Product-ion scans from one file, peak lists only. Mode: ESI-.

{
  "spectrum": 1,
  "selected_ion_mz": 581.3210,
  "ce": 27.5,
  "masses": [61.988,279.233],
  "heights": [100,2]
}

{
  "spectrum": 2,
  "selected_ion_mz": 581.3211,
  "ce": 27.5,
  "masses": [61.988],
  "heights": [100]
}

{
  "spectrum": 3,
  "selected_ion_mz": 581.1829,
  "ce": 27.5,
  "masses": [78.959,115.921,116.929,152.996,179.892,180.900,196.895,235.919,236.926,581.183],
  "heights": [100,34,31,24,38,25,46,11,24,66]
}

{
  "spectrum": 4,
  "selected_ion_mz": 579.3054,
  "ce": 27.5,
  "masses": [61.988],
  "heights": [100]
}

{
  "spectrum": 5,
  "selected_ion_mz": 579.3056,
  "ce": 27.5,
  "masses": [61.988],
  "heights": [100]
}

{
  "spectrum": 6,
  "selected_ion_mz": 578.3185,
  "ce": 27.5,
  "masses": [61.988,80.965],
  "heights": [100,3]
}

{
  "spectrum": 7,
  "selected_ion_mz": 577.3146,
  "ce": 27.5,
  "masses": [61.988,89.113,104.885,381.802],
  "heights": [93,69,82,100]
}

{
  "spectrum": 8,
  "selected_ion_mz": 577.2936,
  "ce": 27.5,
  "masses": [63.402,77.685,90.215,98.199,99.332,140.384,155.088,229.695,285.532,482.324],
  "heights": [28,27,27,100,27,27,26,38,31,29]
}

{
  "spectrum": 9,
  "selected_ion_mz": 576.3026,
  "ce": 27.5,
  "masses": [61.988],
  "heights": [100]
}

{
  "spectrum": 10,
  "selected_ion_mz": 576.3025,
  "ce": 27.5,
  "masses": [61.988],
  "heights": [100]
}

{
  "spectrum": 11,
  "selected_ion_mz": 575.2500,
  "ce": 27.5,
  "masses": [131.051,135.045,159.045,203.036,253.181,395.224,411.218,457.224,501.215,575.250],
  "heights": [7,26,100,9,4,4,10,10,6,98]
}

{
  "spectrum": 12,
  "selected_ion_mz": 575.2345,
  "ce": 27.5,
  "masses": [59.014,60.993,88.988],
  "heights": [6,15,100]
}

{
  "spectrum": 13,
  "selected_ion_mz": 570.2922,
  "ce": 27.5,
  "masses": [61.988,133.030,135.045,161.025,271.228,347.260,415.248,433.262,507.297,508.298],
  "heights": [100,8,6,40,3,4,18,4,54,5]
}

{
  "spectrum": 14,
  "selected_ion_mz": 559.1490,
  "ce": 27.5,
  "masses": [59.014,96.960,98.956,99.926,115.921,116.929,117.929,473.147,515.159,559.150],
  "heights": [9,6,3,15,28,100,5,3,5,20]
}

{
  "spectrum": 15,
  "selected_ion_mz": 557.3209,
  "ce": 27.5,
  "masses": [61.988],
  "heights": [100]
}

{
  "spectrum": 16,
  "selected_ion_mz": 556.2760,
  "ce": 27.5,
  "masses": [59.014,61.988,133.029,135.045,161.024,277.217,401.233,419.245,493.281,494.284],
  "heights": [3,100,6,4,38,6,18,5,49,3]
}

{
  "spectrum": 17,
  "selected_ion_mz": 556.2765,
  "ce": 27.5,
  "masses": [61.988,493.279],
  "heights": [100,2]
}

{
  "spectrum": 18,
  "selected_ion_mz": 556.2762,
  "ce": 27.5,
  "masses": [59.014,61.988,71.029,255.233,256.236],
  "heights": [3,100,2,4,3]
}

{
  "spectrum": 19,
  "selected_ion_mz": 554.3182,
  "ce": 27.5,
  "masses": [61.988,71.014,79.957,80.965,94.981,164.986,225.008],
  "heights": [100,2,2,16,4,3,4]
}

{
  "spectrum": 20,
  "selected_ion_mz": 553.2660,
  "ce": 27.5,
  "masses": [59.014,60.993,61.988,80.965,88.988,94.981,215.165,333.092,393.297,553.268],
  "heights": [10,15,79,34,100,7,14,11,8,45]
}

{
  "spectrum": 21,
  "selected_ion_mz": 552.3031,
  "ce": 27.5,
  "masses": [61.988,80.965],
  "heights": [100,2]
}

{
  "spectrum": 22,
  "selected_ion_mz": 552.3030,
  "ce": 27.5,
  "masses": [61.988],
  "heights": [100]
}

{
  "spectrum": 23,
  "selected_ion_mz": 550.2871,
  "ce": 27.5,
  "masses": [61.988],
  "heights": [100]
}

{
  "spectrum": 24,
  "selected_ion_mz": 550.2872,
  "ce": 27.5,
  "masses": [61.988,69.395],
  "heights": [100,2]
}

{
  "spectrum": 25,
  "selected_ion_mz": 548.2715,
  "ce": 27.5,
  "masses": [61.988],
  "heights": [100]
}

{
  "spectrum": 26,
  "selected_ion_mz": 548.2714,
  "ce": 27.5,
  "masses": [61.988],
  "heights": [100]
}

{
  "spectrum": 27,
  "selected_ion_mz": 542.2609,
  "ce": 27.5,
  "masses": [61.988,133.030,135.045,161.025,243.197,319.228,387.218,405.229,479.265,480.268],
  "heights": [100,10,6,45,3,3,21,5,58,6]
}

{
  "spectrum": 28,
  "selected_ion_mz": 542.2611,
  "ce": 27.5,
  "masses": [61.988,78.959,133.030,135.046,152.996,161.025,387.218,405.230,479.265,480.269],
  "heights": [100,4,8,6,8,41,21,5,51,7]
}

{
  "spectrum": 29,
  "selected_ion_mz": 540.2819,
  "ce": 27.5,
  "masses": [61.988,255.233,477.284,480.310],
  "heights": [100,8,2,5]
}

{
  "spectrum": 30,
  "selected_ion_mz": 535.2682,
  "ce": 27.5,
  "masses": [59.014,96.960,107.063,152.097,161.024,405.464],
  "heights": [86,92,64,65,100,59]
}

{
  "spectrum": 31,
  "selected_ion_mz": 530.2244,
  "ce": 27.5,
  "masses": [59.014,61.988,71.014,75.009,101.024,145.029,253.091,293.212,294.215],
  "heights": [21,100,3,4,4,4,2,2,2]
}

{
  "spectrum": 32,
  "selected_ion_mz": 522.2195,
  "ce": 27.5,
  "masses": [61.988],
  "heights": [100]
}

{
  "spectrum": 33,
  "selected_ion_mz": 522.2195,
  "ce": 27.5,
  "masses": [59.014,61.988,71.014,75.009,101.025,213.056,214.059,373.222],
  "heights": [34,100,2,4,3,5,5,2]
}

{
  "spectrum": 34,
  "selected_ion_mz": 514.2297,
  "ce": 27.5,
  "masses": [61.988],
  "heights": [100]
}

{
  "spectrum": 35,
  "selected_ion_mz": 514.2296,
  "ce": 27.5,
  "masses": [59.014,61.988,78.959,133.029,135.045,161.025,359.187,377.198,451.233,452.237],
  "heights": [5,100,6,7,8,52,23,7,68,14]
}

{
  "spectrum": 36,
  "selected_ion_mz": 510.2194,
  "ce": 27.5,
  "masses": [61.988,69.473],
  "heights": [100,2]
}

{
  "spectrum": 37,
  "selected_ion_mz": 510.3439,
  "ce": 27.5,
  "masses": [61.988,68.166,68.762,69.471,69.475,98.206,144.348,349.230],
  "heights": [100,4,4,7,27,5,5,5]
}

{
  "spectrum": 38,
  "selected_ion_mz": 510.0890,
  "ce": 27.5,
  "masses": [59.014,61.988,75.009,227.035,255.030,256.036,284.033,285.040,447.093,448.096],
  "heights": [5,98,3,28,47,5,57,17,100,9]
}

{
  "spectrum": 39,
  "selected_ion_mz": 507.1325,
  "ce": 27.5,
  "masses": [69.884,99.926,116.929,117.928,259.207,301.217,345.205,389.197,390.200,472.121],
  "heights": [6,12,100,4,3,4,4,26,3,3]
}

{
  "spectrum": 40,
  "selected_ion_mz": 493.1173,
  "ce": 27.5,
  "masses": [59.014,99.926,116.929,117.929,211.134,245.191,331.192,375.181,458.103,475.271],
  "heights": [3,9,100,5,4,3,4,26,3,5]
}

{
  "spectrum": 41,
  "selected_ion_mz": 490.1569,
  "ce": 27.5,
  "masses": [59.014,61.988],
  "heights": [8,100]
}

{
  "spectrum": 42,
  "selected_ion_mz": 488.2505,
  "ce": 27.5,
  "masses": [59.014,61.988,223.207,249.186,250.189,251.193,252.196,265.218,307.228,425.255],
  "heights": [7,100,8,14,26,16,9,23,13,55]
}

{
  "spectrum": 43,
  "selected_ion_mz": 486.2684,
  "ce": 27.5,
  "masses": [88.040,147.081,163.113,187.112,337.217,338.221,486.269],
  "heights": [54,3,2,2,100,12,13]
}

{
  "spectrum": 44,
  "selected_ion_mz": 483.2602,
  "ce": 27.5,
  "masses": [59.014],
  "heights": [100]
}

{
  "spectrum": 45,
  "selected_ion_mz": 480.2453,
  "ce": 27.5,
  "masses": [59.014,61.988],
  "heights": [3,100]
}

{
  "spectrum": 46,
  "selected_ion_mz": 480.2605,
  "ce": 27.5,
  "masses": [61.988,145.030,417.267],
  "heights": [100,5,3]
}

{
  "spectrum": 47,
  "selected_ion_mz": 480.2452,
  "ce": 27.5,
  "masses": [61.988,69.549],
  "heights": [100,2]
}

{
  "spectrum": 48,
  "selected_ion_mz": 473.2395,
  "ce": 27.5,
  "masses": [59.014,60.993,71.014,75.009,88.988,101.025,172.053,201.093,215.071],
  "heights": [100,3,5,2,15,3,2,2,8]
}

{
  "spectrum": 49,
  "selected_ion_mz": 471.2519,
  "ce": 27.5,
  "masses": [59.014,78.959,110.986,167.012,185.022,259.243,303.233,304.237,471.252],
  "heights": [6,9,6,3,8,8,100,11,7]
}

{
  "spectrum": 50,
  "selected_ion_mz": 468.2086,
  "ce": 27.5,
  "masses": [61.988,75.009,135.045,159.045,160.049,161.025,201.056,202.059,245.046,246.049],
  "heights": [100,5,5,40,29,6,15,13,23,25]
}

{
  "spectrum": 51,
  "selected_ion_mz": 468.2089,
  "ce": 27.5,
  "masses": [59.014,61.018,61.988,75.009,159.045,160.049,161.025,176.035,201.056,246.049],
  "heights": [12,2,100,3,5,3,2,3,2,2]
}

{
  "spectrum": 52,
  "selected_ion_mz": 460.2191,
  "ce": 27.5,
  "masses": [59.014,61.988,195.176,237.186,261.186,279.196,323.186,397.223,398.226],
  "heights": [6,100,7,17,7,13,5,45,8]
}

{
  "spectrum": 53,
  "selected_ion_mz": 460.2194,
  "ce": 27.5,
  "masses": [59.014,61.988,195.176,237.186,255.196,261.185,279.197,323.186,397.223,398.227],
  "heights": [4,100,7,17,3,7,15,6,57,7]
}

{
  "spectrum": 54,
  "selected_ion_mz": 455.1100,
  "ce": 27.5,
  "masses": [59.014,60.993,61.988,71.014,75.009,88.988,89.024,101.025,135.045,229.062],
  "heights": [17,14,3,5,3,100,3,4,4,3]
}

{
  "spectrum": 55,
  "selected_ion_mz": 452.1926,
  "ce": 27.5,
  "masses": [64.051,67.939,68.941,70.878,75.009,182.905,259.207,368.966,389.195],
  "heights": [57,56,60,59,100,55,74,65,64]
}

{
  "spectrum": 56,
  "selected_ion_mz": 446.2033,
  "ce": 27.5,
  "masses": [59.014,61.988,181.160,223.170,241.181,247.170,265.181,309.171,383.208,384.212],
  "heights": [5,100,6,12,3,6,16,5,45,5]
}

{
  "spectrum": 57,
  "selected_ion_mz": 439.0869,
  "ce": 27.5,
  "masses": [75.009,78.959,96.960,96.970,145.030,337.092,439.087],
  "heights": [5,49,97,100,5,5,2]
}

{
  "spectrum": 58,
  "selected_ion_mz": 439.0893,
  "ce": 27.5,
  "masses": [75.009,78.959,79.957,96.960,96.970,145.030,337.093],
  "heights": [6,44,2,100,94,5,3]
}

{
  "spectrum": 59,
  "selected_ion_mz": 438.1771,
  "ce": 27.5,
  "masses": [59.014,75.008,145.028,161.024,165.074,194.854,233.156,308.169,375.182,382.120],
  "heights": [29,25,21,23,47,21,21,100,23,21]
}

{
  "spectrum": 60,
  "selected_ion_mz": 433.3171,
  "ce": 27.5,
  "masses": [59.014],
  "heights": [100]
}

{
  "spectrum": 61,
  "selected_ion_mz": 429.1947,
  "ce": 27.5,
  "masses": [99.926,100.934,115.921,116.921,116.929,172.955,429.195],
  "heights": [5,5,100,6,5,5,3]
}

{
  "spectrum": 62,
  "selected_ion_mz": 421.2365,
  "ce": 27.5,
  "masses": [69.976,80.965,96.960,163.113,164.116,339.193,339.233,340.237],
  "heights": [7,3,2,100,6,3,64,10]
}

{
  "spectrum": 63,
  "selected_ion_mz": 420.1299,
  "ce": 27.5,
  "masses": [59.014,61.988,75.009,135.045,136.049,191.035,192.040,357.134],
  "heights": [2,100,4,3,2,2,2,2]
}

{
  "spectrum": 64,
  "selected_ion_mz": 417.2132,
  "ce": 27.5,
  "masses": [59.014],
  "heights": [100]
}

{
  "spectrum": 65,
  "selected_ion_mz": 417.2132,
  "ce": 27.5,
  "masses": [59.014],
  "heights": [100]
}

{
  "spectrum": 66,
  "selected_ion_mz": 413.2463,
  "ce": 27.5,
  "masses": [59.014,61.086,61.988,69.995,86.021,118.076,339.182],
  "heights": [100,67,73,67,58,68,76]
}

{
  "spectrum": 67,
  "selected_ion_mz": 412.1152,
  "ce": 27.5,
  "masses": [59.014,61.988],
  "heights": [3,100]
}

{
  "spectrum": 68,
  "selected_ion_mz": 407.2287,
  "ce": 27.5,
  "masses": [59.014],
  "heights": [100]
}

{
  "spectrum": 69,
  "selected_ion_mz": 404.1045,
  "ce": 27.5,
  "masses": [61.988],
  "heights": [100]
}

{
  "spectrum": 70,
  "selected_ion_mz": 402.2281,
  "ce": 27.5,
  "masses": [61.989,66.920,71.904,117.002,136.052,146.815,179.163],
  "heights": [100,90,85,79,81,84,83]
}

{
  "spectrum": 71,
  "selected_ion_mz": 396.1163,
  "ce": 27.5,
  "masses": [99.926,115.921,116.929,118.900,119.900,134.895,135.903,150.890,360.139,396.116],
  "heights": [58,11,10,100,6,7,18,7,13,38]
}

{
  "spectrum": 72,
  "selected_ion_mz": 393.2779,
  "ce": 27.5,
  "masses": [70.850,96.961,201.111,205.308,215.389,222.498],
  "heights": [100,58,48,40,43,53]
}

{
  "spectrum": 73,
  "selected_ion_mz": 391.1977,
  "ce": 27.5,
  "masses": [59.014],
  "heights": [100]
}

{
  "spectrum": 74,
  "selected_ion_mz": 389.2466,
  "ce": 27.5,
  "masses": [59.014,135.856,165.991,250.726,251.919,345.204],
  "heights": [100,52,57,53,53,59]
}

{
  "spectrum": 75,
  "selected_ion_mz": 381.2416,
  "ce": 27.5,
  "masses": [59.014,99.926,249.286,318.010,337.180,363.184],
  "heights": [58,90,30,32,41,100]
}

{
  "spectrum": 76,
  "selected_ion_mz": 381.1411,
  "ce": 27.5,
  "masses": [59.967,74.991,91.022,93.001,159.085,160.087,161.064,365.108],
  "heights": [2,20,47,19,100,4,12,2]
}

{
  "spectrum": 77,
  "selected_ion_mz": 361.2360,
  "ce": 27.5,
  "masses": [59.014,279.233,280.236,317.175,361.236],
  "heights": [18,100,12,2,19]
}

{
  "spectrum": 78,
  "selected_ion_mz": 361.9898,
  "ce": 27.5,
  "masses": [59.014,61.988,204.000,217.003,218.006,219.978,220.997,361.990],
  "heights": [12,100,5,4,4,51,5,3]
}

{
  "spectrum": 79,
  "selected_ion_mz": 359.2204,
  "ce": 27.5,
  "masses": [59.014,277.217,278.221,359.221],
  "heights": [24,100,13,17]
}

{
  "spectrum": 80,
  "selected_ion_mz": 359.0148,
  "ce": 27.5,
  "masses": [59.014,61.988,72.993,174.993,201.026,202.027,217.003,218.005,317.006,359.016],
  "heights": [84,4,2,22,26,3,100,4,3,8]
}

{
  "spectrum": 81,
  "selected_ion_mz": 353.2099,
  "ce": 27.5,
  "masses": [59.014,161.024,237.181],
  "heights": [96,100,97]
}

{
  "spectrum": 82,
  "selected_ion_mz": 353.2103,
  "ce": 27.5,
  "masses": [59.014,61.988,161.025,191.056,215.101,297.744],
  "heights": [88,60,100,70,61,64]
}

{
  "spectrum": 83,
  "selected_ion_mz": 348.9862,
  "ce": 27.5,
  "masses": [61.988,205.002,205.997,206.975,207.975,277.866,317.347,317.845,318.346],
  "heights": [100,5,6,58,5,8,2,4,2]
}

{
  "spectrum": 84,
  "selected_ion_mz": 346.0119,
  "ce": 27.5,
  "masses": [59.014,61.988,202.027,203.023,204.000,205.001],
  "heights": [6,100,2,3,46,4]
}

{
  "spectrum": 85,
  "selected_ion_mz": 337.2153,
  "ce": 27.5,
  "masses": [59.014,61.989,70.136,90.715],
  "heights": [46,26,100,22]
}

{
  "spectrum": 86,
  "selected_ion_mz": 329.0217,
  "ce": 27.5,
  "masses": [59.014,117.005,159.015,160.016,168.999,170.979,187.010,188.008,201.026,274.994],
  "heights": [41,7,65,5,4,8,100,9,13,4]
}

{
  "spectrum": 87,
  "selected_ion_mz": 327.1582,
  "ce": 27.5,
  "masses": [57.035,59.014,75.009,97.066,109.029,163.041,171.103,283.189],
  "heights": [84,100,67,68,73,82,99,96]
}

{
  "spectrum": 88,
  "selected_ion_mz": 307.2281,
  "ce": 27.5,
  "masses": [69.976,96.960,307.228],
  "heights": [1,1,100]
}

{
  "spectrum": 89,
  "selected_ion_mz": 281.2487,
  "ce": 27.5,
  "masses": [109.030,281.249],
  "heights": [1,100]
}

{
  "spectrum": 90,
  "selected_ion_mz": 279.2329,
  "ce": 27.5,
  "masses": [67.000,69.619,235.110,279.233],
  "heights": [1,5,1,100]
}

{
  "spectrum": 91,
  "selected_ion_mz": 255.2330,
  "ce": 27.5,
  "masses": [237.223,255.233],
  "heights": [1,100]
}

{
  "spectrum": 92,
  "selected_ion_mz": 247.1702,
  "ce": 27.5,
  "masses": [231.139,247.170],
  "heights": [1,100]
}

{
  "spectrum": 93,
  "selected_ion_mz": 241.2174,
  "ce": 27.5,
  "masses": [61.989,103.920,241.217],
  "heights": [1,1,100]
}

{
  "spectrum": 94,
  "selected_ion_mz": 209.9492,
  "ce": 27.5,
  "masses": [61.988,209.949],
  "heights": [100,29]
}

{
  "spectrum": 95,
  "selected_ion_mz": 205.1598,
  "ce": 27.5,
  "masses": [162.893,189.129,205.160],
  "heights": [1,2,100]
}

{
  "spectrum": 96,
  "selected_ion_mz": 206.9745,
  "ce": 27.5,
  "masses": [61.988,206.975],
  "heights": [100,7]
}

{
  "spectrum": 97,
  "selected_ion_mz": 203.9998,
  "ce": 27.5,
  "masses": [59.014,60.017,61.988],
  "heights": [5,2,100]
}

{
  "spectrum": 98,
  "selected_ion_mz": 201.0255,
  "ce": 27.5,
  "masses": [59.014,117.005,157.036,159.015,201.025],
  "heights": [100,16,5,3,12]
}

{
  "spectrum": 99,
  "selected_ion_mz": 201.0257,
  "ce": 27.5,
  "masses": [59.014,117.005,157.036,159.015,201.025],
  "heights": [100,2,5,3,12]
}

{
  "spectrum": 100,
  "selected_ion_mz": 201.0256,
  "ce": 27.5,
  "masses": [59.014,157.036,159.015,201.026],
  "heights": [100,5,2,12]
}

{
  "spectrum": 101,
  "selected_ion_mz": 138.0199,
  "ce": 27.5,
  "masses": [108.022,109.025,111.009,138.020],
  "heights": [72,5,3,100]
}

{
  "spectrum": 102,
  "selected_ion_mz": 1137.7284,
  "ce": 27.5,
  "masses": [81.035,83.050,101.025,225.161,373.223,415.234,451.329,659.486,677.497,678.500],
  "heights": [3,7,3,9,3,6,7,2,100,15]
}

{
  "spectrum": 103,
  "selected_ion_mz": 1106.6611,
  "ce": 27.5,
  "masses": [78.959,140.012,196.038,255.233,256.237,452.278,453.281],
  "heights": [19,5,9,100,4,91,5]
}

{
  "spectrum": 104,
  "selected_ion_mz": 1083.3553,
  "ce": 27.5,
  "masses": [151.004,178.999,243.030,255.030,271.025,272.030,300.028,301.035,609.146,610.149],
  "heights": [5,3,6,17,36,3,73,21,100,10]
}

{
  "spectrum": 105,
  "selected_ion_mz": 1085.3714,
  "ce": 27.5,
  "masses": [151.004,243.030,255.030,271.025,272.029,300.028,301.035,609.146,610.150,611.151],
  "heights": [7,6,18,40,4,70,29,100,15,6]
}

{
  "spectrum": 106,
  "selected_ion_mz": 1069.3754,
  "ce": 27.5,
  "masses": [227.035,229.051,255.030,256.034,284.033,285.040,286.042,593.151,594.155,595.157],
  "heights": [22,3,41,7,63,27,4,100,17,9]
}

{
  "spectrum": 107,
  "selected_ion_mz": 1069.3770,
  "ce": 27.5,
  "masses": [227.035,229.051,255.030,256.036,257.046,284.033,285.040,286.044,593.151,594.155],
  "heights": [17,7,32,4,4,43,56,4,100,12]
}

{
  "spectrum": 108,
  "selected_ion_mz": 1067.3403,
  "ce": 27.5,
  "masses": [161.025,255.030,271.025,284.033,285.041,300.028,301.035,463.088,609.125,610.128],
  "heights": [10,18,22,9,21,43,20,11,100,11]
}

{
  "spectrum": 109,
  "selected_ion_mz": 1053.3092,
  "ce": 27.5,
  "masses": [151.004,178.999,243.030,255.030,271.025,300.028,301.035,399.072,609.146,610.149],
  "heights": [7,3,6,18,37,72,19,3,100,11]
}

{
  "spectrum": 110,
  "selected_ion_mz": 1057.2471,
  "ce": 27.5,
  "masses": [151.004,227.035,255.030,271.025,284.033,285.040,300.028,301.035,463.087,593.151],
  "heights": [9,12,40,45,31,13,83,38,100,60]
}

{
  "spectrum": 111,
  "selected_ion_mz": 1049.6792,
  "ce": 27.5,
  "masses": [78.959,152.996,168.043,224.069,255.233,256.236,480.310,481.313,554.347],
  "heights": [15,3,2,8,96,5,100,6,4]
}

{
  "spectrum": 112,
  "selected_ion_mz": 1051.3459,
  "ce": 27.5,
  "masses": [145.030,227.035,229.050,255.030,256.036,257.045,284.033,285.040,593.130,594.134],
  "heights": [7,18,5,34,4,4,44,47,100,12]
}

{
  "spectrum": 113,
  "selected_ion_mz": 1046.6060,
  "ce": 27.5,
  "masses": [116.928,211.077,859.846,950.986],
  "heights": [16,100,18,18]
}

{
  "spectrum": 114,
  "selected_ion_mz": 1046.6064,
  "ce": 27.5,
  "masses": [98.930,121.986,133.158,183.012,211.076,280.745,339.199,358.113,459.286,496.997],
  "heights": [11,11,11,20,100,12,47,14,11,12]
}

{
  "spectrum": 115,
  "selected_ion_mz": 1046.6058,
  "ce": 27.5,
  "masses": [211.077,255.020,325.184,339.196,457.245,638.646,725.316,747.944,909.567],
  "heights": [100,8,16,11,9,8,8,9,11]
}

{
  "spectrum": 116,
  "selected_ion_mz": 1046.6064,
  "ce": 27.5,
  "masses": [116.928,135.888,147.896,155.986,211.077,212.079,230.142,383.463,577.272,750.056],
  "heights": [8,7,8,7,100,10,10,7,7,9]
}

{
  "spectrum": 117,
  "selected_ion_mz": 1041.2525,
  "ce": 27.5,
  "masses": [227.035,229.051,255.030,256.036,257.046,284.033,285.041,447.093,593.151,594.154],
  "heights": [19,7,34,4,4,42,53,6,100,9]
}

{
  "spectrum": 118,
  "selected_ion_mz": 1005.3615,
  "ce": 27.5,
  "masses": [101.024,151.004,178.999,243.030,255.030,271.025,300.028,301.035,447.093,448.096],
  "heights": [3,10,5,4,15,29,58,47,100,8]
}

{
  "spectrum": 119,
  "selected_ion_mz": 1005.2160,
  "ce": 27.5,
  "masses": [75.009,117.035,119.050,145.030,175.040,177.056,203.035,221.046,223.076,469.078],
  "heights": [27,17,9,100,6,6,24,35,7,9]
}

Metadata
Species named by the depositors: Nephrolepis auriculata
Acquired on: Q Exactive
Data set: Reference metabolome of Nephrolepis auriculata, several tissues, redundant spectra removed
